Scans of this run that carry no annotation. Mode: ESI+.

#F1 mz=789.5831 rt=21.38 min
195.0028 : 4; 789.5820 : 100

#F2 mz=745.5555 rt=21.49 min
81.0696 : 5; 109.1005 : 4; 195.0008 : 6
603.5344 : 8; 607.5281 : 6; 745.5568 : 100

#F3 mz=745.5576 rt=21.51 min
81.0692 : 5; 83.0849 : 4; 95.0847 : 5
195.0038 : 5; 603.5343 : 8; 607.5287 : 5
745.5571 : 100

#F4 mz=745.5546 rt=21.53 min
86.0591 : 5; 95.0843 : 4; 195.0028 : 6
603.5345 : 8; 607.5298 : 5; 745.5568 : 100

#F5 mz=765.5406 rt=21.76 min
102.1278 : 5; 591.5330 : 9; 765.5425 : 100

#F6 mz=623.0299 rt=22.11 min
70.0648 : 23; 115.0863 : 100; 540.0071 : 43
623.0314 : 75

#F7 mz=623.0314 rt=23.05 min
115.0867 : 12; 125.9917 : 8; 269.9381 : 10
274.9335 : 5; 289.9435 : 12; 290.9274 : 8
291.9393 : 7; 311.9486 : 8; 329.9584 : 7
331.9546 : 21; 333.9500 : 7; 349.9658 : 6
351.9600 : 16; 353.9564 : 9; 373.9653 : 7
393.9716 : 42; 395.9673 : 7; 413.9781 : 26
415.9735 : 23; 455.9889 : 31; 457.9848 : 11
475.9951 : 40; 477.9909 : 54; 478.9892 : 7
540.0079 : 100; 541.0112 : 11; 558.0189 : 38
623.0340 : 33

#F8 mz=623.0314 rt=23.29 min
125.9918 : 13; 186.9631 : 9; 267.9417 : 11
269.9374 : 17; 274.9329 : 8; 289.9426 : 22
290.9285 : 16; 291.9370 : 11; 309.9500 : 8
311.9469 : 9; 329.9608 : 14; 331.9539 : 33
333.9493 : 10; 351.9601 : 25; 352.9453 : 9
353.9552 : 8; 373.9641 : 9; 393.9705 : 58
413.9774 : 33; 415.9717 : 21; 455.9877 : 29
457.9831 : 11; 475.9948 : 39; 477.9907 : 42
540.0081 : 87; 541.0111 : 13; 558.0162 : 36
623.0319 : 100

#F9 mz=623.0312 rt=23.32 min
125.9914 : 10; 269.9371 : 9; 274.9343 : 8
287.9474 : 9; 289.9458 : 14; 290.9275 : 14
291.9396 : 9; 309.9525 : 8; 311.9445 : 7
329.9597 : 10; 331.9539 : 20; 333.9497 : 7
351.9598 : 17; 393.9723 : 33; 395.9690 : 9
413.9786 : 22; 415.9742 : 18; 455.9866 : 26
457.9821 : 7; 475.9949 : 26; 477.9893 : 37
540.0070 : 72; 541.0106 : 9; 558.0183 : 23
623.0316 : 100

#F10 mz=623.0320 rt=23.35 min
125.9913 : 11; 186.9626 : 7; 269.9362 : 15
274.9319 : 8; 289.9435 : 15; 290.9276 : 10
291.9399 : 12; 331.9543 : 18; 333.9507 : 11
349.9654 : 7; 351.9609 : 19; 353.9531 : 8
391.9767 : 7; 393.9711 : 35; 395.9660 : 8
413.9772 : 23; 415.9722 : 20; 455.9883 : 26
457.9853 : 8; 475.9954 : 33; 477.9893 : 40
540.0067 : 71; 541.0090 : 10; 558.0159 : 30
623.0314 : 100

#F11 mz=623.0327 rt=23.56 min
125.9914 : 16; 186.9635 : 10; 269.9373 : 20
287.9477 : 13; 289.9443 : 20; 290.9279 : 17
291.9402 : 13; 311.9481 : 13; 329.9598 : 10
331.9541 : 38; 333.9508 : 11; 349.9666 : 9
351.9602 : 30; 352.9460 : 11; 353.9568 : 13
393.9725 : 57; 395.9662 : 9; 411.9817 : 11
413.9778 : 30; 415.9727 : 23; 455.9875 : 35
457.9836 : 12; 475.9938 : 45; 477.9897 : 54
540.0071 : 91; 541.0085 : 14; 558.0195 : 33
623.0317 : 100

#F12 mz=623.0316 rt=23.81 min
125.9917 : 6; 248.9800 : 6; 269.9369 : 12
274.9305 : 6; 287.9465 : 7; 289.9427 : 13
290.9290 : 9; 291.9384 : 10; 311.9479 : 7
329.9592 : 8; 331.9542 : 21; 333.9503 : 8
349.9663 : 6; 351.9599 : 18; 352.9462 : 6
373.9646 : 7; 393.9711 : 37; 395.9692 : 8
413.9767 : 20; 415.9744 : 17; 455.9880 : 24
457.9834 : 9; 475.9939 : 25; 477.9904 : 37
540.0078 : 68; 541.0101 : 11; 558.0174 : 27
623.0327 : 100

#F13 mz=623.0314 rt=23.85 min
125.9918 : 7; 269.9376 : 9; 289.9443 : 11
290.9283 : 7; 291.9396 : 6; 311.9490 : 5
329.9587 : 5; 331.9547 : 19; 333.9507 : 7
349.9655 : 5; 351.9604 : 15; 353.9561 : 8
373.9655 : 6; 391.9754 : 5; 393.9713 : 35
395.9678 : 7; 413.9781 : 24; 415.9736 : 20
455.9886 : 31; 457.9850 : 9; 475.9950 : 38
477.9907 : 53; 478.9907 : 6; 540.0082 : 100
541.0103 : 14; 558.0179 : 42; 559.0203 : 6
623.0339 : 46

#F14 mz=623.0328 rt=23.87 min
125.9918 : 10; 269.9381 : 11; 287.9472 : 8
289.9433 : 17; 290.9293 : 9; 291.9375 : 11
292.9225 : 7; 309.9509 : 7; 311.9482 : 8
329.9577 : 8; 331.9549 : 28; 333.9514 : 7
349.9624 : 7; 351.9598 : 21; 353.9564 : 8
373.9646 : 9; 393.9709 : 40; 395.9655 : 7
413.9789 : 24; 415.9730 : 22; 455.9870 : 25
457.9844 : 10; 475.9951 : 32; 477.9887 : 40
540.0069 : 76; 541.0099 : 9; 558.0180 : 29
623.0314 : 100

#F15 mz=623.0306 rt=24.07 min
125.9921 : 26; 289.9428 : 19; 290.9301 : 19
329.9586 : 20; 331.9541 : 36; 351.9602 : 27
393.9717 : 67; 413.9750 : 30; 415.9720 : 26
455.9866 : 36; 475.9949 : 46; 477.9904 : 44
540.0074 : 96; 558.0187 : 45; 623.0317 : 100

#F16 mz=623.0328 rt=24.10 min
393.9712 : 36; 413.9790 : 21; 475.9951 : 25
477.9899 : 41; 540.0068 : 88; 558.0186 : 34
623.0309 : 100

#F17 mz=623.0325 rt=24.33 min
125.9908 : 23; 331.9538 : 39; 393.9709 : 51
413.9769 : 39; 415.9740 : 35; 455.9905 : 26
475.9929 : 42; 477.9897 : 65; 540.0065 : 87
558.0201 : 37; 623.0316 : 100

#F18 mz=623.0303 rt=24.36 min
331.9545 : 33; 393.9692 : 46; 413.9767 : 40
415.9727 : 30; 455.9899 : 35; 477.9901 : 46
540.0089 : 94; 558.0185 : 32; 623.0290 : 100

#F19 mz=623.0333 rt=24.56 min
331.9546 : 21; 393.9701 : 30; 413.9784 : 25
455.9897 : 24; 475.9987 : 23; 477.9896 : 37
540.0081 : 62; 558.0197 : 27; 623.0295 : 100

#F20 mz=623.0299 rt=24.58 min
331.9533 : 35; 393.9718 : 42; 413.9765 : 22
475.9923 : 23; 477.9893 : 32; 540.0065 : 72
558.0151 : 29; 623.0306 : 100

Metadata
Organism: Burkholderia cenocepacia
Acquired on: impact II
Genotype: wild type
Strain: J2315
Method: positive mode, impact II
Extract: ethyl acetate
Medium: M9 minimal medium
Data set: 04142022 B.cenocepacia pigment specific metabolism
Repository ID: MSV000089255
